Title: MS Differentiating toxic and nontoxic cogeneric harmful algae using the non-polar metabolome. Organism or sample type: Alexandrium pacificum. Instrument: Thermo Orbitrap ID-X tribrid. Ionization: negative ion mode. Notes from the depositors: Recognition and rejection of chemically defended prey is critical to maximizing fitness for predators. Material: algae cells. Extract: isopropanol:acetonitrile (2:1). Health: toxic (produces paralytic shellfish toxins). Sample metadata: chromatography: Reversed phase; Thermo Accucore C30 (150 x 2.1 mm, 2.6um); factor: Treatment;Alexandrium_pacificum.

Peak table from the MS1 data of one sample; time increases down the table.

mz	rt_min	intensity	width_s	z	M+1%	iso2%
837.719	5.27	1.9e5	17	-	-	-
563.504	5.28	1.2e6	6	1	40	-
826.569	5.28	1.1e6	4	1	45	14
658.518	5.28	8.5e5	4	1	38	40
565.520	5.28	7.5e5	7	1	46	-
763.719	5.28	5.4e5	13	-	-	-
736.535	5.28	5.2e5	6	1	36	-
524.514	5.28	4.4e5	6	-	-	-
858.548	5.28	4.0e5	4	-	-	-
993.647	5.28	3.8e5	16	-	-	-
665.645	5.28	3.5e5	17	-	-	-
173.436	5.28	3.1e5	7	-	-	-
580.494	5.28	2.7e5	4	-	-	-
918.785	5.28	2.3e5	20	-	-	-
622.541	5.28	2.2e5	3	-	-	-
685.537	5.28	2.2e5	3	-	-	-
934.817	5.28	2.2e5	33	-	-	-
255.233	5.28	2.0e5	4	-	-	-
764.581	5.28	1.9e5	4	-	-	-
953.529	5.29	5.1e5	5	1	65	-
508.483	5.29	4.7e5	11	-	-	-
807.709	5.29	3.1e5	34	-	-	-
791.714	5.30	6.5e5	47	-	-	-
782.525	5.30	5.9e5	5	1	50	-
765.698	5.30	2.9e5	9	-	-	-
878.791	5.30	2.2e5	5	-	-	-
931.761	5.30	2.0e5	7	-	-	-
1132.825	5.31	3.2e5	5	1	59	-
628.552	5.31	2.7e5	5	1	40	-
705.512	5.32	5.6e5	4	1	43	-
1382.770	5.32	3.0e5	5	1	86	-
704.515	5.32	1.9e5	2	-	-	-
884.564	5.33	7.4e5	6	1	48	-
801.565	5.33	5.2e5	5	1	46	-
664.309	5.33	4.9e5	4	-	-	-
806.671	5.33	2.0e5	3	-	-	-
691.661	5.35	1.5e6	9	-	-	-
844.607	5.35	2.6e5	5	-	-	-
765.697	5.36	3.5e5	4	-	-	-
988.710	5.36	2.3e5	6	-	-	-
622.549	5.36	2.1e5	13	-	-	-
694.563	5.37	9.0e5	4	1	44	-
731.692	5.37	5.4e5	22	-	-	-
905.652	5.37	4.5e5	5	1	62	-
818.733	5.37	3.2e5	33	-	-	-
933.813	5.37	2.6e5	13	-	-	-
720.659	5.38	1.7e6	25	1	26	-
805.729	5.38	6.7e5	31	1	58	23
733.708	5.38	6.2e5	10	1	62	-
691.515	5.38	4.8e5	7	-	-	-
609.546	5.38	4.1e5	12	1	39	-
701.645	5.38	4.0e5	6	1	52	-
775.558	5.38	3.9e5	5	1	57	-
804.717	5.38	3.8e5	20	-	-	-
439.416	5.38	3.7e5	7	-	-	-
821.724	5.38	3.2e5	14	-	-	-
662.536	5.38	2.9e5	4	-	-	-
560.481	5.38	2.9e5	5	-	-	-
734.639	5.38	2.6e5	10	-	-	-
779.704	5.38	2.2e5	21	-	-	-
684.487	5.38	2.2e5	4	-	-	-
704.628	5.38	2.0e5	15	-	-	-
667.515	5.39	1.7e6	4	1	40	10
777.698	5.39	1.1e6	45	-	-	-
800.626	5.39	1.0e6	6	1	56	12
900.658	5.39	9.9e5	4	1	53	20
1354.005	5.39	5.2e5	4	1	101	54
690.649	5.39	4.8e5	31	-	-	-
293.176	5.39	3.7e5	36	-	-	-
1380.004	5.39	3.6e5	4	1	116	43
759.687	5.39	3.4e5	21	-	-	-
731.656	5.39	3.3e5	20	1	54	-
1328.020	5.39	3.1e5	4	-	-	-
713.521	5.39	2.9e5	5	-	-	-
791.750	5.39	2.1e5	39	-	-	-
787.610	5.39	2.0e5	9	-	-	-
887.771	5.39	1.9e5	34	1	70	-
481.427	5.40	1.6e6	4	1	38	-
763.682	5.40	9.2e5	40	-	-	-
649.577	5.40	6.6e5	15	-	-	-
1121.934	5.40	4.6e5	3	1	43	-
903.766	5.40	2.9e5	12	1	54	-
732.696	5.40	2.6e5	25	-	-	-
931.798	5.40	2.4e5	21	-	-	-
773.703	5.40	2.3e5	14	-	-	-
945.777	5.40	2.2e5	12	-	-	-
797.500	5.40	2.0e5	5	1	57	-
751.682	5.40	2.0e5	8	-	-	-
626.536	5.41	1.5e6	4	1	39	-
607.603	5.41	7.1e5	19	-	-	-
619.603	5.41	5.2e5	10	1	52	-
527.433	5.41	2.1e5	4	-	-	-
747.724	5.41	2.1e5	14	-	-	-
1265.982	5.41	1.9e5	10	-	-	-
901.787	5.41	1.9e5	14	-	-	-
675.476	5.42	7.6e5	6	1	39	28
1326.013	5.42	6.8e5	5	1	95	-
255.233	5.42	3.4e5	4	-	-	-
693.531	5.42	3.2e5	6	-	-	-
779.725	5.42	3.0e5	7	-	-	-
790.701	5.42	3.0e5	31	-	-	-
831.745	5.42	2.9e5	21	-	-	-
1019.662	5.42	2.7e5	10	-	-	-
507.443	5.42	2.6e5	3	-	-	-
509.459	5.42	2.3e5	8	-	-	-
799.483	5.42	2.2e5	6	-	-	-
991.689	5.43	2.4e5	12	-	-	-
869.561	5.43	2.4e5	5	-	-	-
453.395	5.43	2.4e5	7	-	-	-
1007.866	5.44	7.5e5	4	1	71	-
779.714	5.44	4.1e5	11	-	-	-
691.599	5.44	1.3e6	6	1	51	-
367.358	5.44	8.3e5	6	1	25	-
1352.028	5.44	2.3e5	6	1	108	64
1157.752	5.44	2.1e5	19	1	77	-
467.284	5.45	6.5e5	4	-	-	-
594.510	5.45	2.0e5	3	-	-	-
158.975	5.46	1.2e6	12	-	-	-
708.659	5.46	1.0e6	9	-	-	-
735.589	5.46	4.6e5	6	1	55	-
1289.905	5.46	4.1e5	4	1	105	63
1163.381	5.46	3.1e5	4	-	-	-
989.673	5.46	2.7e5	9	-	-	-
780.717	5.46	2.6e5	13	-	-	-
735.723	5.46	2.4e5	5	-	-	-
801.698	5.46	2.1e5	24	-	-	-
607.494	5.46	1.9e5	3	-	-	-
1003.819	5.46	1.9e5	20	-	-	-
579.535	5.47	8.7e5	9	1	43	-
701.492	5.47	6.3e5	5	1	37	29
1033.881	5.47	4.7e5	4	1	83	-
749.703	5.47	2.7e5	18	-	-	-
1020.666	5.47	2.6e5	8	-	-	-
577.520	5.48	1.8e6	9	1	37	-
717.615	5.48	1.2e6	5	1	44	-
521.495	5.48	1.2e6	12	1	32	-
733.672	5.48	1.1e6	36	-	-	-
537.526	5.48	1.0e6	6	1	38	-
689.645	5.48	9.1e5	14	-	-	-
789.734	5.48	3.6e5	30	-	-	-
703.661	5.48	3.4e5	12	-	-	-
563.540	5.48	3.4e5	20	-	-	-
995.662	5.48	3.0e5	9	1	61	-
903.803	5.48	2.7e5	20	-	-	-
893.746	5.48	2.1e5	12	-	-	-
754.531	5.49	1.1e6	5	-	-	-
761.605	5.49	4.3e5	4	-	-	-
709.663	5.49	2.8e5	8	-	-	-
1378.044	5.49	2.7e5	4	1	75	-
735.678	5.49	2.1e5	10	-	-	-
837.568	5.50	1.7e6	4	1	65	17
819.745	5.50	4.6e5	23	-	-	-
827.539	5.50	3.5e5	4	-	-	-
825.498	5.50	2.3e5	6	1	62	-
949.772	5.51	2.0e5	21	-	-	-
595.542	5.52	5.3e5	7	1	52	-
881.575	5.52	5.1e5	5	1	70	-
453.432	5.53	2.4e5	8	-	-	-
828.542	5.53	2.2e5	4	-	-	-
694.563	5.54	3.8e5	6	1	43	-
173.435	5.55	1.9e5	7	-	-	-
719.594	5.55	7.5e5	6	-	-	-
884.564	5.56	5.9e5	4	1	52	-
801.565	5.57	1.2e6	5	1	58	-
789.565	5.58	1.0e6	4	-	-	-
799.582	5.58	4.9e5	4	1	45	-
720.598	5.58	3.4e5	6	-	-	-
759.578	5.58	2.1e5	5	-	-	-
967.544	5.59	1.6e6	5	1	77	-
541.477	5.59	3.0e5	5	-	-	-
697.468	5.59	2.6e5	3	-	-	-
757.562	5.59	2.2e5	4	1	66	-
691.501	5.60	4.9e5	5	1	40	-
787.594	5.60	1.9e5	4	-	-	-
745.610	5.61	9.0e5	5	1	51	17
628.484	5.61	6.6e5	4	-	-	-
1153.942	5.61	5.1e5	3	1	65	-
790.569	5.61	4.2e5	4	-	-	-
1179.942	5.61	2.3e5	3	1	56	-
620.606	5.63	2.5e5	8	-	-	-
1020.676	5.64	1.1e6	7	1	73	-
734.675	5.64	6.0e5	26	-	-	-
820.748	5.64	3.7e5	13	-	-	-
1179.959	5.64	3.2e5	4	1	79	-
535.474	5.64	2.5e5	4	-	-	-
881.652	5.64	2.0e5	6	-	-	-
654.500	5.65	8.1e5	5	-	-	-
763.682	5.65	7.3e5	12	-	-	-
776.722	5.65	3.5e5	8	-	-	-
859.776	5.65	3.1e5	35	-	-	-
863.771	5.65	3.0e5	16	-	-	-
1860.379	5.65	2.7e5	4	1	109	77
919.798	5.65	2.5e5	19	-	-	-
943.664	5.65	2.0e5	6	-	-	-
973.808	5.65	1.9e5	12	-	-	-
591.535	5.66	9.2e5	10	1	42	-
861.756	5.66	4.9e5	37	-	-	-
1205.974	5.66	3.3e5	4	1	77	-
805.620	5.66	2.8e5	6	-	-	-
749.703	5.66	2.1e5	8	-	-	-
